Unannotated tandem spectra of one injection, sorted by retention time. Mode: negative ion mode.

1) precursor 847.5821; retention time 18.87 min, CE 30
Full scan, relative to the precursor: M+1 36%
61.988 [1.000]
78.959 [0.454]
215.951 [0.112]
295.299 [0.167]
296.305 [0.118]
404.988 [0.121]
431.294 [0.246]
432.298 [0.175]
608.627 [0.114]
643.031 [0.118]

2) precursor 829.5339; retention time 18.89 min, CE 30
61.988 [0.051]
78.959 [0.041]
168.042 [0.038]
279.233 [1.000]
281.248 [0.094]
283.264 [0.763]
303.233 [0.611]
766.537 [0.232]
769.547 [0.037]
770.570 [0.203]

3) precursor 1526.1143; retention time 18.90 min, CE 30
60.012 [0.090]
106.247 [0.091]
117.743 [0.102]
125.464 [0.091]
245.133 [0.091]
283.265 [0.499]
303.234 [1.000]
383.160 [0.106]
602.737 [0.127]
720.288 [0.111]

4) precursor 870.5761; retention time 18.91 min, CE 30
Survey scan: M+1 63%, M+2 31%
168.043 [0.070]
188.152 [0.071]
224.069 [0.064]
283.264 [1.000]
285.258 [0.248]
329.249 [0.741]
472.274 [0.069]
700.520 [0.068]
780.154 [0.061]
820.578 [0.341]

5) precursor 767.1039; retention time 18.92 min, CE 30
59.013 [0.039]
78.959 [0.064]
140.012 [0.096]
196.038 [0.065]
259.243 [0.094]
283.264 [0.818]
284.268 [0.132]
303.233 [1.000]
304.236 [0.173]
480.310 [0.072]

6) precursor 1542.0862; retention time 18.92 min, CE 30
91.807 [0.524]
283.266 [0.287]
303.234 [1.000]
320.966 [0.271]
329.250 [0.483]
440.545 [0.264]
775.537 [0.278]
939.848 [0.266]
1074.503 [0.275]
1385.298 [0.311]

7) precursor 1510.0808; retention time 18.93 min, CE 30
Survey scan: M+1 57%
85.603 [0.076]
91.809 [0.282]
249.238 [0.083]
281.249 [1.000]
283.264 [0.399]
303.233 [0.505]
451.679 [0.090]
742.545 [0.083]
766.534 [0.084]
1132.721 [0.104]

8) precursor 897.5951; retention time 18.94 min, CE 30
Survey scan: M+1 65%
61.988 [1.000]
103.921 [0.052]
124.132 [0.057]
257.276 [0.058]
358.132 [0.058]
448.682 [0.074]

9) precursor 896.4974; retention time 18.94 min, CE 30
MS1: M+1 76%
188.237 [0.432]
192.054 [0.444]
196.038 [1.000]
250.752 [0.394]
283.265 [0.670]
303.232 [0.922]
378.427 [0.448]
585.799 [0.510]
845.282 [0.509]

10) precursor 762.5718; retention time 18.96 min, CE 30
78.959 [0.048]
224.070 [0.017]
255.233 [1.000]
285.258 [0.015]
303.233 [0.017]
329.249 [0.180]
446.302 [0.020]
450.298 [0.017]
464.315 [0.069]
702.545 [0.213]

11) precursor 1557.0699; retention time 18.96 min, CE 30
91.805 [0.166]
91.810 [0.139]
140.012 [0.117]
188.007 [0.104]
283.265 [0.767]
303.234 [1.000]
304.237 [0.108]
327.232 [0.146]
530.205 [0.097]
1012.536 [0.133]

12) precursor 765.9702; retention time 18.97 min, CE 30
78.959 [0.016]
140.012 [0.056]
196.038 [0.047]
259.242 [0.083]
283.264 [0.578]
303.233 [1.000]
480.311 [0.089]
491.584 [0.011]
559.768 [0.010]
665.284 [0.010]

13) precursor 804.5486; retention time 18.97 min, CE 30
78.959 [0.037]
168.043 [0.042]
255.233 [0.409]
281.249 [1.000]
283.239 [0.029]
297.280 [0.128]
327.233 [0.083]
480.308 [0.029]
744.556 [0.235]
804.556 [0.034]

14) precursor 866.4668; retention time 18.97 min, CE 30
78.959 [0.421]
196.894 [0.257]
283.264 [1.000]
303.231 [0.220]
327.235 [0.304]
328.236 [0.284]
331.264 [0.840]
361.314 [0.348]
805.589 [0.263]
806.606 [0.327]

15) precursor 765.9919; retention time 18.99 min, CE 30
59.013 [0.038]
78.959 [0.054]
140.012 [0.081]
196.038 [0.058]
205.197 [0.033]
259.243 [0.089]
283.264 [0.829]
303.205 [0.016]
303.233 [1.000]
480.310 [0.051]

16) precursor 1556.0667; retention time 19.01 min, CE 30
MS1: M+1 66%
91.810 [0.174]
246.097 [0.142]
281.249 [0.237]
283.263 [1.000]
303.233 [0.915]
556.852 [0.140]
708.417 [0.139]
766.533 [0.202]
1232.531 [0.155]
1293.574 [0.164]

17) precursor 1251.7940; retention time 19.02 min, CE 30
52.978 [0.512]
133.035 [0.748]
243.903 [0.728]
426.464 [1.000]
518.223 [0.818]

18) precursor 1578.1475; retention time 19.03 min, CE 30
91.808 [0.140]
140.012 [0.118]
259.243 [0.107]
283.264 [0.705]
284.268 [0.121]
303.233 [1.000]
304.236 [0.244]
480.308 [0.077]
766.536 [0.183]
767.548 [0.142]

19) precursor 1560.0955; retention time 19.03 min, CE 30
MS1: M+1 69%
91.808 [0.123]
196.038 [0.131]
283.265 [1.000]
303.233 [0.748]
304.237 [0.141]
328.236 [0.052]
329.249 [0.446]
480.311 [0.072]
766.539 [0.240]
792.558 [0.222]

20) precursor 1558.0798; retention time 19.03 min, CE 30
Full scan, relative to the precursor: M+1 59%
91.808 [0.205]
196.039 [0.100]
259.244 [0.070]
283.239 [0.082]
283.265 [1.000]
303.233 [0.786]
327.232 [0.212]
766.531 [0.214]
790.531 [0.296]
996.676 [0.068]

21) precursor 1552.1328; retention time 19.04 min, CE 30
91.805 [0.113]
91.810 [0.149]
281.247 [0.110]
283.264 [0.821]
284.270 [0.147]
303.233 [1.000]
434.937 [0.102]
766.534 [0.142]
767.542 [0.195]
937.575 [0.107]

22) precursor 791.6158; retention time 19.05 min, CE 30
78.959 [0.210]
140.012 [0.167]
168.043 [0.133]
196.038 [0.100]
283.266 [1.000]
284.270 [0.390]
327.233 [0.341]
328.236 [0.298]
329.249 [0.290]
731.599 [0.155]

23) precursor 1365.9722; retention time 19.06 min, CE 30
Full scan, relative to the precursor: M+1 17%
51.922 [0.602]
51.925 [0.528]
121.077 [0.710]
131.937 [0.822]
278.114 [0.769]
312.943 [0.840]
390.785 [0.787]
520.424 [0.812]
555.010 [0.813]
926.896 [1.000]

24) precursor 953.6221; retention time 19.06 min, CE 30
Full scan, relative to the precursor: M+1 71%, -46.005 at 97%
140.012 [0.060]
236.088 [0.050]
283.264 [0.647]
303.233 [1.000]
480.308 [0.066]
766.538 [0.276]
806.806 [0.062]
894.271 [0.056]

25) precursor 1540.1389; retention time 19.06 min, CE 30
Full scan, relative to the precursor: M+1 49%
67.344 [0.119]
91.806 [1.000]
110.193 [0.121]
141.764 [0.156]
223.334 [0.140]
283.264 [0.602]
303.232 [0.767]
463.864 [0.152]
766.541 [0.195]
1503.901 [0.178]

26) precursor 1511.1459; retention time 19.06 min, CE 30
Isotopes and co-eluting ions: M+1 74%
91.806 [0.132]
91.811 [0.107]
196.037 [0.085]
279.233 [0.086]
281.249 [0.228]
283.264 [0.656]
303.233 [1.000]
304.235 [0.125]
766.537 [0.217]
767.531 [0.086]

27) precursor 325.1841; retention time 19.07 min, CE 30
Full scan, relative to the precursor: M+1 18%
60.883 [0.020]
92.417 [0.016]
96.596 [0.016]
116.816 [0.019]
121.381 [0.017]
129.243 [0.017]
183.012 [0.041]
247.327 [0.018]
302.757 [0.020]
325.184 [1.000]

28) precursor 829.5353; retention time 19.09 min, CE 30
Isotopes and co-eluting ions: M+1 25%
61.988 [0.110]
78.959 [0.090]
196.037 [0.084]
279.233 [0.864]
281.248 [0.312]
283.265 [0.873]
303.233 [1.000]
631.538 [0.082]
766.531 [0.228]
770.559 [0.224]

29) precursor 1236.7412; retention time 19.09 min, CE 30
78.959 [0.436]
87.009 [0.321]
152.996 [1.000]
279.234 [0.388]
280.238 [0.256]
290.088 [0.284]
763.820 [0.070]
1044.641 [0.079]

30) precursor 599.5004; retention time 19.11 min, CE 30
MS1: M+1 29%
61.988 [1.000]

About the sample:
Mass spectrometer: Thermo Q Exactive Orbitrap
This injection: method: negative mode; run type: pooled QC; material: Heart; chromatography: Reversed phase; Imtakt Cadenza CD-C18 (150 x 2.1mm, 3um); treatment: Control Diet
Data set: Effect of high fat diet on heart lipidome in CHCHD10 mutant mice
